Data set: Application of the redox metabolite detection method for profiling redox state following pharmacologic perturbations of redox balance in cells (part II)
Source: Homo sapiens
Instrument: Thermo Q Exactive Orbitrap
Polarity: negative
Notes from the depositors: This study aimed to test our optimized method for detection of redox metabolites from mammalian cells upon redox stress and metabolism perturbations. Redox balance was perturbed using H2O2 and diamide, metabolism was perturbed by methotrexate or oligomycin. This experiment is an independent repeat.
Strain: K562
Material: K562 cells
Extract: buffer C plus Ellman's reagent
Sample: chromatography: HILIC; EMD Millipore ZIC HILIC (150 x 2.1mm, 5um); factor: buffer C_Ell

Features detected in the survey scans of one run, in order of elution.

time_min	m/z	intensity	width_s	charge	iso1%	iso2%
6.41	240.013	2.9e5	6	-	-	-
6.41	342.984	2.8e5	9	-	-	-
6.41	770.164	2.7e5	6	-	-	-
6.41	326.188	2.5e5	4	-	-	-
6.41	368.982	2.5e5	6	-	-	-
6.41	295.034	2.4e5	7	-	-	-
6.41	584.978	2.2e5	10	-	-	-
6.41	283.086	2.1e5	5	-	-	-
6.41	325.041	2.0e5	6	-	-	-
6.41	256.237	1.9e5	10	-	-	-
6.41	381.032	1.8e5	11	-	-	-
6.41	531.980	1.7e5	6	-	-	-
6.41	323.062	1.7e5	6	-	-	-
6.41	183.993	1.6e5	13	-	-	-
6.41	379.016	1.2e5	9	-	-	-
6.41	241.083	1.1e5	4	-	-	-
6.41	241.056	1.1e5	6	-	-	-
6.43	442.969	4.1e5	6	-	-	-
6.43	253.050	1.9e5	5	-	-	-
6.45	189.004	1.1e6	11	-	-	-
6.45	120.999	9.9e5	11	-	-	-
6.45	128.074	9.9e5	9	-	-	-
6.45	152.989	7.6e5	15	-	-	-
6.45	774.959	7.1e5	9	-	-	-
6.45	452.097	7.1e5	7	1	16	3
6.45	181.992	6.7e5	9	-	-	-
6.45	128.018	6.1e5	6	-	-	-
6.45	128.050	6.0e5	9	-	-	-
6.45	131.010	4.9e5	6	-	-	-
6.45	595.976	4.8e5	5	1	13	-
6.45	521.008	4.3e5	5	-	-	-
6.45	389.012	4.2e5	9	1	22	-
6.45	408.106	4.0e5	10	-	-	-
6.45	123.015	3.3e5	11	-	-	-
6.45	128.021	3.3e5	9	-	-	-
6.45	391.034	2.9e5	13	-	-	-
6.45	790.942	2.9e5	9	-	-	-
6.45	122.007	2.9e5	9	-	-	-
6.45	576.080	2.9e5	5	1	20	-
6.45	91.249	2.7e5	9	-	-	-
6.45	557.020	2.5e5	9	1	12	-
6.45	82.030	2.4e5	9	-	-	-
6.45	464.917	2.0e5	7	-	-	-
6.45	565.005	1.8e5	8	-	-	-
6.45	248.021	1.8e5	7	-	-	-
6.45	359.002	1.7e5	6	-	-	-
6.45	295.025	1.6e5	10	-	-	-
6.45	333.019	1.5e5	10	-	-	-
6.45	309.102	1.5e5	9	-	-	-
6.45	422.004	1.5e5	5	-	-	-
6.45	294.994	1.4e5	9	-	-	-
6.45	342.147	1.2e5	6	-	-	-
6.45	380.937	1.2e5	6	-	-	-
6.45	279.048	9.7e4	5	-	-	-
6.45	265.148	8.4e4	12	-	-	-
6.45	328.049	8.4e4	9	-	-	-
6.47	347.038	2.9e5	7	-	-	-
6.47	292.011	2.9e5	7	-	-	-
6.47	323.037	1.5e5	5	-	-	-
6.47	244.007	1.0e5	9	-	-	-
6.47	351.960	6.6e4	11	-	-	-
6.48	144.030	8.2e5	9	-	-	-
6.48	121.051	5.9e5	19	-	-	-
6.48	336.058	3.8e5	6	1	7	-
6.48	586.994	1.9e5	9	-	-	-
6.48	283.069	1.6e5	10	-	-	-
6.48	345.022	1.2e5	5	-	-	-
6.48	336.021	1.2e5	5	-	-	-
6.48	364.954	1.1e5	3	-	-	-
6.48	425.004	9.7e4	6	-	-	-
6.48	364.039	9.1e4	4	-	-	-
6.48	390.038	8.8e4	7	-	-	-
6.48	260.981	8.1e4	3	-	-	-
6.48	277.944	7.5e4	6	-	-	-
6.48	275.980	7.4e4	13	-	-	-
6.48	275.041	6.9e4	7	-	-	-
6.48	406.994	6.7e4	6	-	-	-
6.48	557.986	5.9e4	9	-	-	-
6.50	449.969	3.4e5	6	1	21	-
6.52	126.020	3.6e5	9	-	-	-
6.52	136.041	3.6e5	9	-	-	-
6.52	471.951	2.7e5	5	-	-	-
6.52	253.032	1.8e5	10	-	-	-
6.52	273.077	1.8e5	7	-	-	-
6.52	129.092	1.8e5	119	-	-	-
6.52	104.035	1.3e5	11	-	-	-
6.52	122.991	1.3e5	41	-	-	-
6.52	231.944	8.8e4	3	-	-	-
6.52	556.930	8.7e4	7	-	-	-
6.52	273.976	7.2e4	9	-	-	-
6.52	272.026	6.8e4	5	-	-	-
6.52	335.063	6.7e4	22	-	-	-
6.52	297.991	6.3e4	5	-	-	-
6.56	146.966	7.8e5	9	-	-	-
6.56	116.035	6.9e5	13	-	-	-
6.56	74.025	3.1e5	11	-	-	-
6.56	203.020	3.0e5	9	-	-	-
6.56	231.024	2.7e5	8	-	-	-
6.56	98.025	1.7e5	15	-	-	-
6.56	203.104	1.3e5	11	-	-	-
6.56	183.987	1.2e5	9	-	-	-
6.56	820.576	1.0e5	43	-	-	-
6.56	501.925	9.8e4	5	-	-	-
6.56	213.997	9.0e4	9	-	-	-
6.56	229.008	8.6e4	5	-	-	-
6.56	256.094	7.4e4	11	-	-	-
6.58	368.030	7.4e4	12	-	-	-
6.59	91.022	8.1e5	13	-	-	-
6.59	119.035	4.6e5	22	-	-	-
6.59	137.036	3.0e5	13	-	-	-
6.59	171.103	2.1e5	115	-	-	-
6.59	163.062	2.0e5	26	-	-	-
6.59	176.003	1.9e5	11	-	-	-
6.59	282.252	1.3e5	75	-	-	-
6.59	344.041	9.6e4	11	1	6	-
6.59	269.249	7.5e4	43	-	-	-
6.59	234.995	7.3e4	9	-	-	-
6.59	158.127	6.9e4	102	-	-	-
6.59	122.025	6.3e4	46	-	-	-
6.61	338.074	5.1e5	12	1	16	-
6.63	203.068	1.0e6	15	1	7	-
6.63	226.084	3.4e5	10	-	-	-
6.63	297.071	1.9e5	12	1	13	-
6.63	253.218	1.0e5	44	1	21	-
6.63	193.036	6.7e4	24	-	-	-
6.63	381.971	6.2e4	11	-	-	-
6.63	227.068	5.9e4	11	-	-	-
6.67	146.082	4.4e5	13	-	-	-
6.67	319.079	1.5e5	21	-	-	-
6.67	158.003	1.3e5	13	-	-	-
6.67	301.042	1.3e5	12	-	-	-
6.67	185.022	1.1e5	11	-	-	-
6.67	116.929	1.1e5	91	-	-	-
6.67	317.019	1.1e5	9	-	-	-
6.67	150.042	9.4e4	13	-	-	-
6.67	273.025	8.2e4	9	-	-	-
6.67	430.085	7.4e4	9	-	-	-
6.67	394.993	7.3e4	11	-	-	-
6.67	394.088	7.0e4	11	1	32	-
6.67	279.233	7.0e4	34	-	-	-
6.67	280.063	6.3e4	11	-	-	-
6.70	112.988	3.2e5	15	-	-	-
6.70	190.010	2.0e5	22	-	-	-
6.70	169.098	1.6e5	100	-	-	-
6.70	280.044	1.3e5	16	-	-	-
6.70	189.088	1.2e5	15	-	-	-
6.70	153.031	1.1e5	15	-	-	-
6.70	268.044	1.0e5	17	-	-	-
6.70	134.047	7.6e4	43	-	-	-
6.70	265.044	7.4e4	12	-	-	-
6.70	336.328	5.9e4	30	1	33	-
6.72	318.933	6.5e5	9	1	7	-
6.72	387.822	2.1e5	12	-	-	-
6.72	316.740	1.2e5	9	-	-	-
6.74	259.130	6.4e5	12	1	12	-
6.74	155.046	1.9e5	13	-	-	-
6.74	324.034	1.5e5	17	1	4	-
6.74	149.046	1.4e5	13	-	-	-
6.74	342.045	1.2e5	19	-	-	-
6.74	293.115	1.1e5	14	1	19	-
6.74	250.033	8.1e4	15	-	-	-
6.74	215.838	7.6e4	9	-	-	-
6.77	389.820	1.3e5	12	-	-	-
6.77	334.991	1.2e5	17	1	19	26
6.77	215.068	1.1e5	17	-	-	-
6.77	322.067	8.0e4	13	-	-	-
6.77	300.922	8.0e4	10	-	-	-
6.77	533.984	6.7e4	15	-	-	-
6.79	246.062	1.5e5	20	-	-	-
6.81	75.009	1.0e6	9	-	-	-
6.81	227.104	1.1e5	15	-	-	-
6.85	161.009	8.9e5	13	1	7	-
6.85	99.009	7.3e5	39	1	5	-
6.85	85.030	6.0e5	65	-	-	-
6.85	180.034	5.8e5	13	-	-	-
6.85	353.037	2.6e5	10	1	9	-
6.85	349.053	2.0e5	11	1	15	-
6.85	192.053	7.5e4	11	-	-	-
6.85	255.982	6.8e4	20	-	-	-
6.85	217.108	6.3e4	13	-	-	-
6.87	354.051	9.3e4	13	-	-	-
6.88	112.988	4.0e5	11	-	-	-
6.88	157.026	3.0e5	13	-	-	-
6.88	593.961	1.9e5	20	-	-	-
6.88	280.069	1.5e5	11	-	-	-
6.88	113.036	1.4e5	13	-	-	-
6.88	372.061	1.2e5	12	1	21	-
6.88	192.034	1.2e5	24	-	-	-
6.88	233.078	1.1e5	11	-	-	-
6.88	205.160	1.1e5	106	-	-	-
6.88	116.075	9.3e4	9	-	-	-
6.88	395.001	7.1e4	17	-	-	-
6.88	158.046	6.3e4	20	-	-	-
6.90	384.062	8.0e4	24	1	34	-
6.92	121.030	8.4e5	33	-	-	-
6.92	122.086	5.3e5	15	-	-	-
6.92	101.024	4.0e5	52	-	-	-
6.92	100.986	3.3e5	43	-	-	-
6.92	170.997	2.0e5	15	-	-	-
6.92	458.903	1.6e5	22	-	-	-
